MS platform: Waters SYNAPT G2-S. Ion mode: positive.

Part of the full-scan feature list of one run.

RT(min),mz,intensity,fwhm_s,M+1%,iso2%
10.29,607.998,4.2e3,6,113,-
10.29,622.673,3.7e3,6,99,-
10.31,809.442,2.9e4,6,42,11
10.31,482.255,1.2e4,6,59,-
10.31,504.267,1.1e4,6,71,-
10.31,526.280,1.1e4,6,55,-
10.31,460.242,1.1e4,6,52,-
10.31,897.494,1.0e4,6,44,-
10.31,505.270,1.0e4,7,75,-
10.31,724.398,1.0e4,7,75,-
10.31,680.372,9.9e3,7,75,-
10.31,702.385,9.9e3,7,72,-
10.31,438.229,9.2e3,6,49,-
10.31,548.294,8.9e3,6,57,-
10.31,658.359,8.8e3,7,70,-
10.31,636.346,8.7e3,6,63,-
10.31,592.319,7.6e3,6,56,-
10.31,570.306,7.6e3,6,58,-
10.31,614.333,7.3e3,6,69,-
10.31,490.595,7.3e3,7,73,-
10.31,746.412,7.1e3,7,82,-
10.31,413.208,6.2e3,6,22,-
10.31,941.519,5.5e3,6,52,-
10.31,461.245,5.3e3,6,-,-
10.31,768.423,5.3e3,7,77,-
10.31,319.223,5.3e3,13,24,-
10.31,475.920,4.4e3,7,102,-
10.31,699.407,4.1e3,5,70,-
10.33,633.338,9.9e4,5,31,6
10.33,677.363,9.0e4,6,33,7
10.33,589.312,6.8e4,6,34,6
10.33,721.389,6.7e4,6,37,8
10.33,765.416,4.3e4,6,38,11
10.33,545.285,3.2e4,6,32,7
10.33,501.259,1.8e4,5,30,9
10.33,853.467,1.6e4,6,48,15
10.33,457.233,9.0e3,6,31,15
10.33,655.383,5.1e3,5,51,-
10.33,611.355,4.8e3,5,48,-
10.33,416.215,4.7e3,6,60,-
